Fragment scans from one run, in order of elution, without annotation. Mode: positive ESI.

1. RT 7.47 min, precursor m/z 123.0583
      Mass     I(rel)
    80.053        516
    80.941        101
    83.063        378
    97.051        161
   123.060       1000

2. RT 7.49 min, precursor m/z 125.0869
      Mass     I(rel)
    83.063        810
    84.061        469
    93.000         76
    97.081        253
   107.064        412
   116.975        165
   125.084       1000

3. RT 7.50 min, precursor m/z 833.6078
      Mass     I(rel)
    81.073         23
    86.099        218
    95.089         17
   104.110         17
   125.003        179
   143.016         13
   184.076       1000
   185.079         41
   197.081         11
   651.537         12
   833.607         95

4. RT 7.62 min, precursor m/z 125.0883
      Mass     I(rel)
    83.065        897
   107.063       1000
   108.064        178
   125.085        477

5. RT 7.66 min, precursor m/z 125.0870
      Mass     I(rel)
    80.016         86
    80.047         96
    83.064       1000
    84.048        150
   125.085        604

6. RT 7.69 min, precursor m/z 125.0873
      Mass     I(rel)
    83.063        626
    84.056        230
   107.062        532
   125.089       1000

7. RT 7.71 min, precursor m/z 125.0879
      Mass     I(rel)
    79.041        354
    83.063        761
   107.064        292
   125.085       1000

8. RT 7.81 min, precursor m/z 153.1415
      Mass     I(rel)
    96.084        164
   136.041         32
   153.142       1000

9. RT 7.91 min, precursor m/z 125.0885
      Mass     I(rel)
    80.054        222
    82.070        184
    82.962         71
    83.062        839
    84.048        123
    84.066        316
    97.051        127
    97.080        189
   107.065        198
   125.086       1000

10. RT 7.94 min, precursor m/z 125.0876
      Mass     I(rel)
    81.047        126
    83.063       1000
    84.052        214
    84.084        118
    96.044        134
   107.064        555
   125.087        807

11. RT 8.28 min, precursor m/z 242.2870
      Mass     I(rel)
   129.055        179
   131.145         43
   145.042        100
   147.046        100
   167.073        183
   242.288       1000

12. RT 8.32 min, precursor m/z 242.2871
      Mass     I(rel)
    83.053         99
   113.021        145
   121.080        110
   129.052        125
   153.093        125
   157.079        137
   160.089         80
   171.056         99
   224.150        122
   242.288       1000

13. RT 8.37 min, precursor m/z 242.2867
      Mass     I(rel)
    85.101         99
   113.021        236
   129.039        115
   129.055         89
   162.092         92
   240.235         92
   242.288       1000

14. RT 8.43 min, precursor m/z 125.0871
      Mass     I(rel)
    83.063       1000
    84.046         64
    84.876         24
    92.058         53
    97.079         66
   107.063        274
   107.088         34
   125.087        178

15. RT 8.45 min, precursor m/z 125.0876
      Mass     I(rel)
    83.064        936
    84.062        388
    87.073        160
    97.074        210
   107.064        302
   125.085       1000

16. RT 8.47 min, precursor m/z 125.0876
      Mass     I(rel)
    80.053        255
    83.064       1000
    84.048         74
    84.069        160
    84.086         48
   107.063        182
   125.088        677

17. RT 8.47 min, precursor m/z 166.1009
      Mass     I(rel)
    81.062        123
   108.053        114
   110.059        119
   110.092        228
   122.056         50
   122.077        151
   123.085        151
   124.089       1000
   125.077        279
   148.089        151
   166.100        466

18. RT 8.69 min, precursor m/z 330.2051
      Mass     I(rel)
    83.064        614
    91.057         72
   124.091       1000
   125.094        112
   136.085        100
   138.105        104
   148.089        369
   149.075        116
   165.117        269
   207.117        153
   243.999         76
   283.151         80
   328.255         84
   328.320        116

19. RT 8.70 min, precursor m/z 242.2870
      Mass     I(rel)
    97.074         75
   111.038         62
   120.084         66
   129.050        113
   147.042         77
   148.093         64
   153.062         79
   172.196         57
   173.129         73
   198.129         66
   201.115         91
   225.143         64
   242.288       1000

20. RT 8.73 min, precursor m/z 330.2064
      Mass     I(rel)
    83.064        393
   111.081         88
   113.063         76
   119.083         51
   124.089       1000
   125.054        109
   126.092        103
   148.092        281
   149.095        184
   165.114        559
   166.120        218
   170.103        130
   177.122        100
   189.080         82
   189.113         91
   190.106        115
   207.127        154
   208.133        100
   209.123         73
   230.142        236
   271.135         39
   312.328         69

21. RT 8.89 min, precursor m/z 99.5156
      Mass     I(rel)
    74.941        224
    88.009        340
    92.950        160
    97.014       1000
    98.007        212

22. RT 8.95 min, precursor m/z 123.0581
      Mass     I(rel)
    74.942         99
    80.052       1000
    80.934        104
    83.055         44
    83.063         60
    92.951         95
    98.948         84
   101.956         49
   106.071         55
   115.965         35
   116.972        101
   123.059        844

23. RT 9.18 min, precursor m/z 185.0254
      Mass     I(rel)
    75.949        131
    83.075        111
    83.089        118
    84.964        312
    85.965         80
    94.028        135
    95.061        111
    97.971        135
   101.952        284
   102.970        131
   116.975       1000
   117.929        152
   117.978        145
   118.970         69
   119.960         66
   124.091         76
   124.990        107
   130.979        107
   137.972        114
   140.031        180
   143.999         86
   148.967        111
   153.034        128
   155.985        287
   156.976        100
   157.020         76
   161.975        183
   172.091        121

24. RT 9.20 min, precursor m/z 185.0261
      Mass     I(rel)
    81.037         42
    84.021        181
    84.963       1000
    91.947         72
    97.065        139
   101.953        329
   114.989         89
   116.976        446
   117.981        312
   119.959         67
   120.949         86
   120.983        181
   124.089        201
   125.965        176
   126.970         89
   133.965        128
   134.019        103
   134.981         53
   136.949         78
   138.998        103
   143.998         53
   173.020         67

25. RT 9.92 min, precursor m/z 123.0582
      Mass     I(rel)
    78.035        168
    80.053        695
    81.996         24
    84.058         21
    96.049         97
    97.011         35
    97.047         20
   117.962         39
   123.058       1000

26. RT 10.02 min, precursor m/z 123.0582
      Mass     I(rel)
    78.036        101
    80.053        761
    95.065         29
    96.047        310
   123.058       1000

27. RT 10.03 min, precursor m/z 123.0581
      Mass     I(rel)
    78.035        104
    79.055         33
    80.053        862
    82.939         31
    94.065         25
    96.046        156
    97.046         26
    99.007         16
   105.047         23
   105.939         24
   107.078         31
   123.058       1000

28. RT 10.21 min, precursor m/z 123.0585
      Mass     I(rel)
    78.039         29
    80.053        617
    96.046        129
   105.049         33
   119.996         27
   123.058       1000

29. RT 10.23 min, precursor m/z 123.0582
      Mass     I(rel)
    78.036         46
    80.053        574
    96.049        175
   106.028         80
   123.059       1000

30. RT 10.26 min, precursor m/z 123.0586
      Mass     I(rel)
    78.036        135
    80.053        793
    83.063         45
    96.047        245
   123.057       1000

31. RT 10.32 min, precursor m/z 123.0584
      Mass     I(rel)
    78.042         41
    79.041         61
    80.052       1000
    80.880         11
    83.060         25
    95.092         43
    96.050        146
    96.128         13
    99.003         26
   105.046         26
   106.039         61
   123.058        840

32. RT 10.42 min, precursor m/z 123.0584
      Mass     I(rel)
    80.052        584
    96.048        176
   103.054         37
   106.034         27
   123.059       1000

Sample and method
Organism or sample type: Mus musculus
Acquired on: maXis
Material: heart tissue
Health: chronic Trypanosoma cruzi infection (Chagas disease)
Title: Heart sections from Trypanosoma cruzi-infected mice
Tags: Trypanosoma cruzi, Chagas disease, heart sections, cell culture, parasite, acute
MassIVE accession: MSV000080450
